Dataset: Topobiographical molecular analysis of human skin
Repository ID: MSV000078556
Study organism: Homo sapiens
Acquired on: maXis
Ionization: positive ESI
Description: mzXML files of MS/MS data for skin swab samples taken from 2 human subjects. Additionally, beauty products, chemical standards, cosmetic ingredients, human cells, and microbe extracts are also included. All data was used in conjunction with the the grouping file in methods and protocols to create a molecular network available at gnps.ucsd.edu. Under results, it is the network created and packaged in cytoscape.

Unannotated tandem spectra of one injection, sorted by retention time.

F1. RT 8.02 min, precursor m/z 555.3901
178.8987 [3], 232.1292 [3],
289.1012 [3], 456.2213 [4],
479.3912 [3], 488.1925 [3],
508.4322 [3], 530.0443 [3],
552.5075 [3], 555.3931 [100]

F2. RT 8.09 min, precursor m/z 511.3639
116.0553 [8], 239.1558 [7],
429.3167 [20], 430.3177 [9],
431.3230 [7], 435.3702 [11],
440.7899 [7], 467.2410 [9],
509.6552 [7], 511.3627 [100]

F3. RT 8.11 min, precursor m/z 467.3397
116.9771 [5], 151.9684 [5],
185.1330 [6], 219.1293 [5],
309.2792 [4], 311.2836 [5],
385.2903 [6], 391.3499 [10],
416.3060 [8], 467.3366 [100]

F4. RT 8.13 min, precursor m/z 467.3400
97.9673 [5], 132.9809 [5],
172.1625 [3], 383.0457 [4],
385.2986 [7], 391.3469 [6],
407.2317 [3], 411.3044 [6],
465.2316 [7], 467.3383 [100]

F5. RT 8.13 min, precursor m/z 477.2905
165.0952 [8], 200.1727 [8],
309.2806 [22], 310.2869 [9],
397.3328 [100], 398.3304 [41],
415.3461 [27], 459.3842 [8],
475.1099 [13], 477.2845 [40]

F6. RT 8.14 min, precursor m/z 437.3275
229.1474 [6], 239.1525 [9],
239.2507 [5], 255.2390 [6],
257.2587 [8], 279.7280 [6],
353.3018 [7], 435.3356 [5],
435.3979 [6], 437.3265 [100]

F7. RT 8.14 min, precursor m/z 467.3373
172.1129 [9], 335.1994 [10],
341.2578 [8], 350.9911 [11],
385.2892 [15], 391.3481 [10],
396.4649 [13], 449.2669 [11],
465.2265 [10], 467.3384 [100]

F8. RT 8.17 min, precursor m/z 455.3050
121.0306 [11], 227.2002 [14],
228.1066 [16], 259.0734 [11],
266.2467 [13], 300.7191 [12],
373.4395 [12], 375.3482 [100],
376.3508 [11], 453.3704 [11]

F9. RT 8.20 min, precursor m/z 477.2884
106.0259 [5], 129.8680 [5],
131.0063 [5], 311.2990 [11],
397.3330 [100], 398.3340 [11],
399.3318 [8], 461.3823 [8],
475.2950 [5], 477.2843 [16]

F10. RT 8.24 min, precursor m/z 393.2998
141.1617 [6], 217.2282 [5],
244.2336 [5], 281.7579 [5],
297.0941 [5], 321.2027 [5],
337.1544 [5], 357.2238 [6],
362.3252 [6], 393.2997 [100]

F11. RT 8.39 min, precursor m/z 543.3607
199.1271 [8], 239.1515 [16],
240.1502 [9], 313.3134 [18],
358.3414 [9], 419.3736 [10],
463.4029 [100], 464.4049 [59],
465.4091 [16], 540.2697 [9]

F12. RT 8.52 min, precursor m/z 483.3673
227.2032 [10], 264.2024 [15],
363.3104 [12], 396.2867 [13],
441.1199 [9], 441.1659 [9],
442.1818 [11], 481.3133 [10],
481.3531 [100], 483.3700 [62]

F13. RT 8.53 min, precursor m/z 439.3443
172.1234 [1], 258.7469 [1],
287.3383 [1], 344.1007 [1],
421.3379 [1], 437.1513 [1],
437.2382 [3], 437.3250 [12],
437.7297 [2], 439.3441 [100]

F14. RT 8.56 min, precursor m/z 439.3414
220.1553 [6], 363.3104 [7],
371.2132 [6], 391.8362 [6],
394.2657 [6], 430.7778 [5],
432.8406 [5], 437.2458 [14],
437.3278 [17], 439.3438 [100]

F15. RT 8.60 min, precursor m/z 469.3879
129.1391 [16], 134.9610 [14],
209.9688 [13], 233.1213 [15],
379.2010 [18], 391.3398 [15],
392.3799 [15], 428.7571 [15],
463.7002 [13], 469.3907 [100]

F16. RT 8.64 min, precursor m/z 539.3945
227.2046 [10], 283.2638 [7],
457.3473 [15], 458.3561 [7],
463.4004 [13], 496.8296 [7],
537.3550 [100], 537.7849 [6],
537.8569 [68], 539.3986 [71]

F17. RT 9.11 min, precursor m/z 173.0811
84.1029 [16], 111.1184 [13],
116.9728 [10], 149.0423 [13],
154.0896 [9], 155.1062 [13],
157.1270 [11], 171.0628 [10],
171.1019 [16], 173.0808 [100]

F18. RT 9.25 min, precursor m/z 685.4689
195.9872 [20], 257.1591 [20],
318.2185 [21], 327.2923 [21],
393.2118 [20], 658.7780 [20],
679.8006 [23], 682.1210 [20],
683.5483 [20], 685.4749 [100]

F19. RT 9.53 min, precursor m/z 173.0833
83.9243 [11], 102.9939 [11],
127.1103 [9], 131.9872 [4],
137.0606 [3], 171.1468 [11],
173.0804 [100]

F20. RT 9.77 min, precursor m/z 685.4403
171.1383 [11], 450.8073 [11],
505.8161 [11], 523.4748 [13],
665.4758 [12], 682.3705 [10],
682.4318 [11], 682.9755 [14],
683.5085 [13], 685.4443 [100]

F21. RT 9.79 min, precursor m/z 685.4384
184.8895 [7], 682.5044 [8],
682.8174 [9], 682.9604 [9],
682.9963 [8], 683.3998 [7],
683.5090 [14], 683.6442 [8],
683.7275 [11], 685.4418 [100]

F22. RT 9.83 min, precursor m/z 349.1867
80.9264 [9], 144.8418 [8],
147.8813 [5], 177.0861 [5],
191.1274 [5], 218.1116 [6],
304.2551 [7], 305.2692 [5],
347.1667 [4], 349.1870 [100]

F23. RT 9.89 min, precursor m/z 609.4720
96.0901 [9], 265.2285 [11],
278.9102 [8], 309.2863 [9],
417.7564 [9], 443.2032 [8],
522.3644 [10], 597.2003 [13],
606.4143 [9], 609.4747 [100]
